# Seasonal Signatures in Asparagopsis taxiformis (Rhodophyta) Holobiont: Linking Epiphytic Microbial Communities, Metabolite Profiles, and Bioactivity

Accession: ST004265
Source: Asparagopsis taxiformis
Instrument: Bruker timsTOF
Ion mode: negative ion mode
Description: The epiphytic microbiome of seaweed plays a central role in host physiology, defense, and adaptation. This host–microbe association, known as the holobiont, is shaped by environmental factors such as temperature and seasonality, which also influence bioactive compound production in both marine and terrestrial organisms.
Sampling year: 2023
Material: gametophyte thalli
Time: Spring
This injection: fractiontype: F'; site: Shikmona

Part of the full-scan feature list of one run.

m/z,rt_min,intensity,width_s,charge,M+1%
198.954,0.18,1.2e3,7,-,-
204.970,0.19,1.1e3,12,-,-
350.871,0.27,1.2e3,9,-,-
270.942,0.32,1.3e3,15,-,-
346.847,0.33,1.2e3,8,-,-
172.883,0.49,4.4e3,11,-,-
294.690,0.49,4.2e3,14,-,-
124.989,0.49,4.0e3,9,-,-
131.072,0.49,3.9e3,7,-,-
448.754,0.49,3.3e3,9,-,-
154.999,0.49,2.9e3,8,-,-
296.688,0.54,4.4e3,12,-,-
298.686,0.54,3.3e3,10,-,-
445.774,0.57,4.1e3,9,-,-
449.770,0.57,3.9e3,10,-,-
388.663,0.63,4.5e3,20,-,-
160.977,0.63,3.0e3,10,-,-
158.997,0.63,1.8e3,9,-,-
318.967,0.63,1.7e3,7,-,-
198.840,0.67,2.4e3,14,-,-
517.566,0.67,2.2e3,21,-,-
202.836,0.72,2.4e3,15,-,-
515.568,0.72,2.2e3,22,-,-
169.902,0.72,1.7e3,11,-,-
171.899,0.74,2.6e3,16,-,-
435.652,0.76,2.7e3,17,-,-
439.648,0.78,4.3e3,22,-,-
442.643,0.78,3.6e3,21,-,-
446.641,0.80,3.8e3,26,-,-
230.849,0.80,2.8e3,24,-,-
255.233,0.82,1.8e3,22,-,-
232.847,0.82,1.4e3,16,-,-
228.851,0.87,1.7e3,15,-,-
718.315,0.87,1.4e3,31,-,-
227.831,0.87,1.4e3,30,-,-
404.725,0.87,1.3e3,8,-,-
531.630,0.94,1.9e3,11,-,-
259.847,0.98,2.6e3,43,-,-
190.919,0.99,2.2e3,51,-,-
282.825,1.10,3.1e3,7,-,-
294.763,1.10,2.3e3,5,-,-
382.817,1.10,1.4e3,17,-,-
240.833,1.11,1.7e3,8,-,-
242.831,1.11,1.6e3,7,-,-
286.821,1.13,2.4e3,6,-,-
292.765,1.13,2.4e3,6,-,-
398.655,1.15,1.4e3,29,-,-
128.894,1.17,1.6e3,8,-,-
120.912,1.17,1.6e3,37,-,-
330.812,1.20,1.6e3,6,-,-
322.863,1.25,2.0e3,91,-,-
256.891,1.28,3.1e3,69,-,-
326.752,1.28,1.4e3,25,-,-
111.045,1.32,2.6e3,10,-,-
284.927,1.35,4.4e3,6,-,-
324.755,1.37,1.5e3,35,-,-
298.902,1.37,1.5e3,30,-,-
128.894,1.39,1.5e3,20,-,-
116.951,1.40,1.7e3,20,-,-
267.821,1.44,1.4e3,9,-,-
324.728,1.52,1.8e3,16,-,-
400.707,1.52,1.5e3,9,-,-
162.841,1.54,3.1e3,20,-,-
354.720,1.54,1.9e3,15,-,-
158.845,1.56,3.7e3,23,-,-
330.721,1.58,4.0e3,16,-,-
356.718,1.59,2.1e3,20,-,-
156.943,1.63,2.0e3,195,-,-
312.824,1.75,1.2e3,6,-,-
116.951,1.82,1.4e3,32,-,-
398.655,1.85,1.7e3,25,-,-
444.675,1.85,1.2e3,17,-,-
118.913,1.92,1.2e3,11,-,-
446.673,1.95,1.7e3,41,-,-
318.742,1.97,1.3e3,37,-,-
296.742,1.99,1.7e3,60,-,-
173.013,1.99,1.1e3,4,-,-
336.754,2.07,1.7e3,58,-,-
190.899,2.12,4.4e3,46,-,-
320.740,2.16,1.3e3,19,-,-
352.666,2.16,1.3e3,12,-,-
255.233,2.21,1.4e3,19,-,-
192.897,2.23,4.4e3,45,-,-
254.750,2.24,3.1e3,83,-,-
286.740,2.24,2.3e3,56,-,-
400.667,2.31,1.5e3,20,-,-
338.752,2.33,1.7e3,59,-,-
350.669,2.33,1.1e3,8,-,-
248.756,2.35,3.1e3,83,-,-
220.829,2.35,1.3e3,25,-,-
398.656,2.36,1.3e3,26,-,-
288.887,2.57,1.3e3,9,-,-
322.864,2.64,1.1e3,9,-,-
220.829,2.81,1.4e3,16,-,-
288.888,2.86,1.5e3,17,-,-
338.752,2.90,1.3e3,10,-,-
116.951,2.98,1.4e3,8,-,-
255.233,3.20,1.5e3,35,-,-
324.755,3.31,1.1e3,8,-,-
264.926,3.36,1.2e3,13,-,-
220.829,3.44,1.8e3,56,-,-
246.927,3.60,2.2e3,30,-,-
222.915,3.61,4.4e3,208,-,-
328.880,3.77,2.7e3,127,-,-
326.752,3.80,1.2e3,9,-,-
288.888,3.85,1.8e3,66,-,-
255.233,3.85,1.7e3,22,-,-
296.842,3.87,1.2e3,4,-,-
294.844,3.91,2.2e3,44,-,-
400.868,3.92,1.4e3,12,-,-
264.052,3.94,3.8e3,21,-,-
292.846,3.94,1.8e3,53,-,-
142.917,3.94,1.5e3,6,-,-
338.834,3.96,1.4e3,44,-,-
418.678,3.97,3.4e3,59,-,-
394.851,3.99,2.2e3,142,-,-
434.844,4.01,1.3e3,12,-,-
372.823,4.03,2.2e3,29,-,-
366.747,4.03,1.5e3,45,-,-
416.680,4.04,2.3e3,63,-,-
420.676,4.15,3.1e3,46,-,-
276.811,4.15,2.8e3,16,-,-
334.897,4.15,2.3e3,124,-,-
543.626,4.15,2.2e3,18,-,-
422.674,4.15,1.4e3,23,-,-
545.624,4.16,2.1e3,21,-,-
204.913,4.16,1.4e3,9,-,-
541.628,4.16,1.3e3,12,-,-
468.662,4.18,1.8e3,38,-,-
398.756,4.20,1.3e3,10,-,-
278.808,4.21,2.2e3,13,-,-
312.821,4.21,2.0e3,40,-,-
276.937,4.21,1.9e3,14,-,-
400.868,4.25,1.6e3,34,-,-
462.669,4.27,1.9e3,33,-,-
312.915,4.27,1.5e3,41,-,-
292.765,4.30,3.0e3,63,-,-
420.187,4.30,2.8e3,7,-,-
406.725,4.32,2.0e3,17,-,-
292.846,4.44,1.3e3,6,-,-
156.943,4.47,1.4e3,23,-,-
508.589,4.51,2.9e3,11,-,-
294.763,4.51,2.7e3,71,-,-
195.103,4.52,3.0e3,18,-,-
598.565,4.52,2.8e3,7,-,-
510.587,4.52,2.8e3,12,-,-
294.904,4.52,2.2e3,113,-,-
255.124,4.52,1.8e3,14,-,-
506.591,4.52,1.8e3,8,-,-
140.978,4.52,1.3e3,12,-,-
324.755,4.54,3.9e3,17,-,-
600.563,4.54,2.8e3,5,-,-
512.585,4.54,1.6e3,6,-,-
596.565,4.54,1.4e3,4,-,-
438.731,4.56,1.9e3,15,-,-
318.762,4.58,2.5e3,16,-,-
440.729,4.60,1.7e3,9,-,-
472.667,4.61,4.6e3,10,-,-
602.577,4.61,1.9e3,5,-,-
255.233,4.65,1.2e3,18,-,-
364.732,4.70,4.3e3,15,-,-
378.747,4.70,2.9e3,14,-,-
362.734,4.70,1.5e3,12,-,-
179.035,4.72,1.7e3,10,-,-
306.829,4.74,4.7e3,12,-,-
366.729,4.74,4.3e3,15,-,-
421.162,4.74,1.9e3,11,-,-
422.670,4.76,3.2e3,11,-,-
426.666,4.76,2.8e3,10,-,-
254.849,4.76,2.6e3,9,-,-
380.745,4.76,2.5e3,15,-,-
252.851,4.76,1.1e3,5,-,-
424.668,4.77,4.6e3,9,-,-
118.912,4.77,2.8e3,102,-,-
120.910,4.77,2.5e3,195,-,-
368.727,4.77,1.6e3,12,-,-
552.653,4.79,2.6e3,6,-,-
242.177,4.81,4.6e3,7,-,-
318.847,4.83,3.1e3,10,-,-
469.689,4.83,2.5e3,7,-,-
467.692,4.83,1.5e3,6,-,-
320.844,4.85,2.0e3,9,-,-
332.720,4.87,3.8e3,26,-,-
253.145,4.87,2.8e3,11,-,-
422.891,4.87,1.6e3,5,-,-
250.754,4.87,1.4e3,34,-,-
310.839,4.89,1.9e3,19,-,-
392.762,4.89,1.6e3,22,-,-
390.765,4.92,1.7e3,21,-,-
346.779,4.92,1.5e3,36,-,-
116.893,4.94,2.8e3,22,-,-
589.615,4.94,2.7e3,33,-,-
244.828,4.94,1.7e3,39,-,-
252.752,4.94,1.5e3,29,-,-
591.613,4.96,3.9e3,29,-,-
340.903,4.96,3.9e3,10,-,-
344.899,4.96,3.2e3,11,-,-
593.611,4.96,2.6e3,34,-,-
344.781,4.96,1.4e3,35,-,-
284.741,4.99,2.2e3,22,-,-
